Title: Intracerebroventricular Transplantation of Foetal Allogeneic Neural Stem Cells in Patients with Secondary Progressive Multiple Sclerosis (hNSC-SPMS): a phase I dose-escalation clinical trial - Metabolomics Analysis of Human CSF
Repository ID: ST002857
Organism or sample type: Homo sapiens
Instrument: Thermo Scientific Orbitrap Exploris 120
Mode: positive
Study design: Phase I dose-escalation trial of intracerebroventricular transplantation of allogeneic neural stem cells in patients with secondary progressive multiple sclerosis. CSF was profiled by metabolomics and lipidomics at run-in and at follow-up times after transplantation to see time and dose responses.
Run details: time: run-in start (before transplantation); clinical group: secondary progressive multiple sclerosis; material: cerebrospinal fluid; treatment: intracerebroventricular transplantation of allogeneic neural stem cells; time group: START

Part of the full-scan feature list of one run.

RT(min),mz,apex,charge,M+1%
3.26,140.0683,1.5e5,-,-
3.26,381.2975,4.0e4,-,-
3.26,267.2683,3.8e4,-,-
3.26,630.1746,4.7e5,1,51
3.26,124.0871,3.5e5,-,-
3.26,83.0605,2.5e5,-,-
3.26,87.0918,1.2e5,-,-
3.26,479.3709,9.8e4,-,-
3.26,935.1632,4.0e4,1,87
3.26,861.0741,3.8e4,1,57
3.27,703.1174,3.4e5,1,55
3.27,657.1125,1.9e5,1,47
3.27,639.1013,1.5e5,1,51
3.27,725.0993,1.1e5,1,55
3.27,595.1373,8.6e4,-,-
3.27,114.0735,5.7e4,-,-
3.27,763.0840,4.4e5,1,60
3.27,655.1040,1.4e5,1,47
3.27,785.0659,1.1e5,1,65
3.27,717.0787,8.3e4,-,-
3.27,718.0793,6.4e4,1,61
3.27,567.0614,4.8e4,1,42
3.27,853.0544,4.4e4,1,58
3.28,783.1674,3.6e5,1,75
3.28,778.2121,1.1e5,1,48
3.28,718.1729,4.5e4,-,-
3.28,110.5219,4.2e4,-,-
3.28,715.1539,8.9e4,1,47
3.29,663.1400,1.9e5,1,43
3.29,556.8596,5.2e4,-,-
3.29,113.0711,4.2e5,-,-
3.29,124.0870,4.2e5,-,-
3.29,83.0605,2.0e5,-,-
3.29,420.8852,1.2e5,-,-
3.29,488.8726,8.1e4,-,-
3.29,101.0711,6.9e4,-,-
3.29,499.9048,5.8e4,-,-
3.29,521.2036,4.8e4,-,-
3.29,664.2861,2.9e5,-,-
3.29,666.2840,7.0e4,1,48
3.30,472.9021,2.0e5,-,-
3.30,845.1140,1.2e5,-,-
3.30,847.1123,5.8e4,-,-
3.30,676.8647,5.4e4,-,-
3.31,299.0617,3.4e5,-,-
3.31,615.1432,3.1e5,-,-
3.31,659.2245,6.1e5,1,29
3.31,308.0257,5.8e5,-,-
3.31,429.0888,4.3e5,-,-
3.31,373.1047,4.2e5,-,-
3.31,771.1240,4.1e5,-,-
3.31,619.1269,3.8e5,-,-
3.31,691.1096,3.2e5,-,-
3.31,616.1413,3.0e5,-,-
3.31,322.0778,3.0e5,-,-
3.31,620.1260,2.5e5,-,-
3.31,665.0879,2.1e5,-,-
3.31,243.0711,1.3e5,-,-
3.31,375.0953,1.3e5,-,-
3.32,167.0554,3.0e5,-,-
3.32,242.0739,2.1e5,-,-
3.32,659.1282,1.9e5,-,-
3.32,73.0466,1.8e5,-,-
3.32,299.0794,1.5e5,-,-
3.32,431.0858,1.3e5,-,-
3.32,567.8923,1.2e5,-,-
3.32,158.4125,1.9e5,-,-
3.32,363.9299,1.0e5,-,-
3.33,225.0430,2.0e5,-,-
3.33,226.0602,1.9e5,-,-
3.33,281.0519,1.7e5,-,-
3.33,621.1255,1.3e5,-,-
3.33,374.0973,4.6e5,-,-
3.33,579.1238,3.8e5,1,54
3.33,149.0449,2.4e5,-,-
3.33,693.1069,2.1e5,-,-
3.33,190.0713,2.1e5,-,-
3.33,207.0323,2.0e5,-,-
3.33,658.1305,6.5e5,-,-
3.33,357.0670,6.1e5,-,-
3.33,249.0585,2.2e5,-,-
3.33,298.0819,2.0e5,-,-
3.33,603.1038,1.8e5,-,-
3.33,382.0446,1.3e5,-,-
3.34,770.1263,5.3e5,-,-
3.34,595.1377,3.7e5,-,-
3.34,264.0902,3.3e5,-,-
3.35,331.2844,4.6e5,-,-
3.35,667.1770,3.6e5,-,-
3.35,596.1380,2.9e5,-,-
3.35,537.1497,2.8e5,-,-
3.35,447.0996,2.6e5,-,-
3.35,80.0369,2.4e5,-,-
3.35,80.0495,5.9e5,-,-
3.35,118.0864,1.3e5,-,-
3.35,920.1518,8.6e4,-,-
3.36,554.1762,5.0e5,1,42
3.36,114.0735,3.2e5,-,-
3.36,912.1980,3.1e5,1,86
3.36,775.1567,3.0e5,1,54
3.36,102.1279,3.0e5,-,-
3.36,69.0447,1.6e5,-,-
3.36,121.9663,8.5e4,-,-
3.36,88.1122,8.3e4,-,-
3.36,170.0964,7.8e4,-,-
3.36,105.0425,6.7e4,-,-
3.36,857.2066,4.3e4,-,-
3.36,83.0605,6.9e5,-,-
3.36,702.2140,6.8e5,1,66
3.36,113.0711,6.2e5,-,-
3.36,124.0871,6.0e5,-,-
3.36,87.0917,3.2e5,-,-
3.36,101.0712,1.6e5,-,-
3.36,145.9855,1.0e5,-,-
3.36,743.1743,9.0e4,-,-
3.36,480.1574,9.0e4,-,-
3.36,808.2234,7.9e4,1,57
3.36,88.0758,7.5e4,-,-
3.36,217.1047,6.4e4,-,-
3.36,125.0711,5.7e4,-,-
3.36,807.1282,5.0e4,-,-
3.36,647.1660,4.8e4,-,-
3.36,579.1060,4.2e4,-,-
3.36,671.1354,3.9e4,1,65
3.37,693.1173,2.3e5,1,63
3.37,917.1531,2.1e5,-,-
3.37,918.1539,1.9e5,1,77
3.37,669.1743,1.0e5,1,45
3.37,746.1548,9.8e4,1,55
3.37,853.1339,7.8e4,1,57
3.37,213.1417,7.3e4,-,-
3.37,729.1516,6.3e4,-,-
3.37,427.2205,3.9e4,-,-
3.37,745.1541,1.2e5,-,-
3.37,471.3656,5.9e4,-,-
3.37,171.1492,4.9e4,-,-
3.37,618.1261,4.7e4,-,-
3.37,727.1434,4.0e4,-,-
3.38,719.2056,7.4e4,1,65
3.38,248.1476,8.2e4,-,-
3.38,267.2683,5.8e4,-,-
3.38,427.3392,4.3e4,-,-
3.38,565.4296,4.7e4,2,71
3.39,341.3051,5.8e5,1,23
3.39,739.6067,2.0e5,1,44
3.39,449.2851,9.5e4,-,-
3.39,386.2753,8.2e4,2,40
3.39,826.5001,4.4e4,-,-
3.39,755.0631,4.1e4,1,63
3.39,124.0870,2.8e5,-,-
3.39,140.0683,1.8e5,-,-
3.39,83.0605,9.5e4,-,-
3.40,859.1647,1.6e5,1,78
3.41,845.1131,4.5e5,1,67
3.41,855.2067,8.9e4,-,-
3.41,804.2275,5.4e4,1,54
3.41,357.0667,4.1e4,-,-
3.41,619.0986,4.6e5,1,52
3.41,805.1495,1.9e5,1,53
3.41,614.1431,1.9e5,1,50
3.41,806.2442,1.5e5,1,71
3.41,775.1569,1.2e5,1,68
3.41,840.1575,1.2e5,1,64
3.41,799.1412,1.0e5,-,-
3.41,800.1419,8.3e4,1,70
3.41,655.1331,7.0e4,1,53
3.41,373.0807,5.7e4,-,-
3.42,656.2265,1.7e5,1,61
3.42,701.1379,7.6e4,1,60
3.42,557.1732,5.1e4,-,-
3.42,383.3133,4.6e4,-,-
3.42,163.0978,7.7e4,-,-
3.42,179.0927,5.7e4,-,-
3.42,161.0822,4.2e4,-,-
3.42,83.0605,3.4e5,-,-
3.42,124.0871,3.4e5,-,-
3.42,686.1826,2.6e5,1,60
3.42,87.0918,1.8e5,-,-
3.42,101.0711,1.0e5,-,-
3.42,111.0919,9.9e4,-,-
3.42,110.5219,4.1e4,-,-
3.43,691.1381,2.3e5,1,50
3.43,770.1349,5.2e4,1,46
3.44,649.1247,2.0e5,1,52
3.44,559.0955,1.9e5,1,34
3.44,554.1400,6.8e4,1,36
3.44,880.8267,4.5e4,-,-
3.45,216.9227,2.2e5,-,-
3.45,420.8851,1.2e5,-,-
3.45,521.1186,5.3e4,1,43
3.45,422.8822,4.8e4,-,-
3.45,723.1434,4.4e4,1,49
3.45,100.1123,4.3e4,-,-
3.45,723.1646,4.2e4,1,53
3.45,364.9307,3.8e4,-,-
3.45,488.8726,1.1e5,-,-
3.45,432.9181,4.6e4,-,-
3.46,85.0762,5.5e5,-,-
3.46,83.0605,2.8e5,-,-
3.47,931.2042,9.4e4,1,70
3.47,567.8922,4.8e4,-,-
3.47,693.1174,3.1e5,1,51
3.47,709.1483,4.0e4,1,59
3.48,691.3975,8.0e4,1,46
3.48,859.1298,7.5e4,1,70
3.48,626.2159,1.4e5,1,45
3.48,688.1620,1.1e5,1,71
3.48,631.1716,8.1e4,1,54
3.48,698.4998,7.3e4,1,55
3.48,171.1492,5.4e4,-,-
3.48,854.1745,5.0e4,1,79
3.48,696.4843,3.8e4,-,-
3.49,670.4684,6.1e5,1,46
3.49,653.4414,4.9e4,-,-
3.49,835.1238,3.1e5,1,58
3.49,857.1071,7.3e4,1,73
3.49,685.1873,4.6e4,-,-
3.50,780.2101,3.4e5,-,-
3.50,805.1497,7.6e4,1,79
3.50,124.0871,4.2e5,-,-
3.50,101.0711,1.2e5,-,-
3.50,140.0819,1.1e5,-,-
3.50,782.2094,7.8e4,-,-
3.50,727.1435,7.7e4,1,62
3.50,122.0714,6.8e4,-,-
3.50,101.0348,5.6e4,-,-
3.50,107.0606,5.0e4,-,-
3.50,98.0715,4.9e4,-,-
3.51,745.1544,1.4e5,1,56
3.51,878.1607,7.5e4,-,-
3.51,912.1978,7.0e5,1,81
3.51,879.1666,1.1e5,-,-
3.51,877.1604,8.3e4,-,-
3.51,940.2311,5.2e4,1,82
3.52,769.1147,4.6e4,-,-
3.53,123.0792,1.6e5,-,-
3.53,797.3795,9.3e4,1,49
3.53,671.1357,4.6e4,-,-
3.53,878.2467,4.3e4,1,72
3.53,817.1938,3.0e5,1,68
3.54,83.0605,4.3e5,-,-
3.54,87.0918,2.2e5,-,-
3.54,153.1135,7.6e4,-,-
3.54,880.1688,6.5e4,1,87
3.54,529.0847,2.2e5,1,46
3.54,524.1293,7.7e4,1,37
3.54,925.1738,6.1e4,1,64
3.54,507.1027,3.9e4,1,41
3.54,709.1481,3.8e4,1,48
3.55,880.2634,1.3e5,1,87
3.55,647.1662,7.3e4,1,59
3.55,719.2090,4.1e4,-,-
3.55,619.1350,6.5e4,1,56
3.56,124.0871,3.7e5,-,-
3.56,649.1247,1.0e5,1,56
3.56,593.1580,1.6e5,1,47
3.56,871.3983,5.2e4,1,71
3.56,431.0682,4.1e4,-,-
3.56,99.0555,3.3e5,-,-
3.57,780.1913,2.6e5,-,-
3.57,807.1288,4.3e4,1,81
3.57,140.0819,8.2e4,-,-
3.57,784.1877,7.6e4,1,31
3.57,95.0606,4.1e4,-,-
3.57,107.0606,4.1e4,-,-
3.57,98.0715,3.8e4,-,-
3.58,163.0978,1.3e5,-,-
3.58,161.0822,6.0e4,-,-
3.58,122.0714,5.3e4,-,-
3.58,284.2948,5.1e4,-,-
3.59,767.1362,6.0e5,1,67
3.59,472.9021,2.6e5,-,-
3.59,769.1146,3.9e4,-,-
3.60,747.2580,4.7e4,1,47
3.60,647.1662,1.9e5,1,51
3.60,783.1103,6.6e4,1,70
3.60,642.2107,4.1e4,1,53
3.61,743.2604,6.8e5,1,61
3.61,294.9390,7.2e5,1,6
3.61,135.0029,1.1e5,-,-
3.61,739.1379,6.3e4,1,60
3.62,718.2088,2.8e5,1,52
3.62,738.3049,1.2e5,1,61
3.62,352.8976,1.1e5,-,-
3.62,843.1338,5.8e4,1,78
3.62,556.8601,7.5e4,-,-
3.62,703.8673,4.8e4,1,39
3.63,87.0918,1.4e5,-,-
3.63,97.0762,7.9e4,-,-
3.63,112.0871,5.9e4,-,-
3.63,667.1770,8.5e4,-,-
3.63,726.5310,6.5e4,1,39
3.63,786.1653,4.4e4,1,55
3.64,703.4550,5.1e5,-,-
3.64,85.0762,4.4e5,-,-
3.64,737.1592,3.2e5,1,61
3.64,83.0605,2.6e5,-,-
3.64,110.0715,8.7e4,-,-
3.64,856.2070,8.1e4,-,-
3.64,719.4291,4.0e4,-,-
3.64,96.0684,3.9e4,-,-
3.65,698.4995,1.3e5,1,45
3.65,668.1774,4.7e4,-,-
3.65,704.4584,2.4e5,1,27
3.65,704.1934,4.8e5,1,54
3.65,669.1564,3.0e5,1,61
3.65,731.1304,3.8e4,-,-
3.66,777.1362,1.1e5,1,62
3.66,769.1152,6.9e4,1,58
3.66,732.2248,5.0e4,1,62
3.66,693.1174,4.9e5,1,58
3.66,688.1619,1.9e5,1,57
3.66,227.9548,1.8e5,-,-
3.66,855.2067,9.9e4,-,-
3.66,761.2024,4.7e4,1,58
3.66,857.2078,4.7e4,-,-
3.66,880.8266,4.4e4,-,-
3.66,610.1846,3.9e4,1,44
3.67,760.2016,5.5e4,-,-
3.68,83.0605,1.2e5,-,-
3.68,945.2004,5.3e4,1,76
3.68,691.1746,1.7e5,1,55
3.68,326.8768,3.8e4,-,-
3.69,686.2189,1.5e5,1,48
3.70,762.1808,2.2e5,1,62
3.70,767.1363,1.7e5,1,74
3.70,228.9557,7.6e4,-,-
3.70,761.1045,6.7e4,-,-
3.70,859.1283,6.3e4,1,72
3.70,835.1241,8.0e4,1,49
3.70,728.1450,6.4e4,1,52
3.70,789.1176,6.1e4,1,72
3.70,710.1683,3.9e4,-,-
3.70,124.0870,5.1e5,-,-
3.70,806.2063,4.0e4,-,-
3.71,745.1540,1.4e5,1,69
3.71,808.2242,9.7e4,1,76
3.71,114.0735,4.5e4,-,-
3.71,809.1255,3.9e4,-,-
3.71,313.2738,1.3e5,-,-
3.71,359.3156,7.8e4,-,-
3.72,163.0978,4.2e5,-,-
3.72,179.0927,1.6e5,-,-
3.72,176.1056,1.1e5,-,-
3.72,202.1087,9.3e4,-,-
3.72,82.0527,9.1e4,-,-
3.72,100.0759,7.2e4,-,-
3.72,329.1594,7.1e4,-,-
3.72,84.0809,6.7e4,-,-
3.72,161.0822,6.3e4,-,-
3.72,127.0867,5.7e4,-,-
3.72,74.0600,5.6e4,-,-
3.72,101.0347,6.9e4,-,-
3.72,67.0416,5.3e4,-,-
3.72,152.1183,4.1e4,-,-
3.73,112.0871,2.5e5,-,-
3.73,153.1135,1.9e5,-,-
3.73,101.1076,1.1e5,-,-
3.73,151.0978,1.0e5,-,-
3.73,155.1291,9.8e4,-,-
3.73,641.1346,6.7e4,-,-
3.73,551.1654,4.9e4,-,-
3.73,114.0663,3.8e4,-,-
3.74,322.0778,2.6e5,-,-
3.74,767.1614,2.3e5,-,-
3.74,357.0670,1.8e5,-,-
3.74,790.2460,1.0e5,1,72
3.74,300.0612,7.8e4,-,-
3.74,174.1277,1.5e5,-,-
3.74,890.2341,1.2e5,-,-
3.75,503.1079,5.2e5,1,35
3.75,766.1633,5.0e5,-,-
3.75,725.1628,4.7e5,1,47
3.75,389.1119,4.7e5,1,25
3.75,248.0589,3.8e5,-,-
3.75,429.0889,3.4e5,-,-
3.75,765.1582,3.2e5,-,-
3.75,920.1611,2.0e5,-,-
3.75,808.1686,2.0e5,-,-
3.75,751.1430,1.9e5,-,-
3.75,768.1598,1.6e5,-,-
3.75,149.0449,1.2e5,-,-
3.75,448.1175,8.3e4,-,-
3.75,301.0587,7.6e4,-,-
3.75,431.0861,7.1e4,-,-
3.75,917.1642,7.1e5,1,71
3.75,299.0618,4.2e5,-,-
3.75,670.1563,3.1e5,1,48
3.75,281.0514,1.7e5,-,-
3.75,261.1308,1.2e5,-,-
3.75,415.0369,1.0e5,-,-
3.75,373.0808,9.1e4,-,-
3.76,669.1565,4.4e5,-,-
3.76,229.1411,8.4e4,-,-
3.76,753.1375,8.3e4,-,-
3.76,807.1658,6.6e5,-,-
3.76,356.0694,2.0e5,-,-
3.76,359.0285,1.9e5,-,-
3.76,293.2086,7.1e4,-,-
3.77,780.1915,1.9e5,-,-
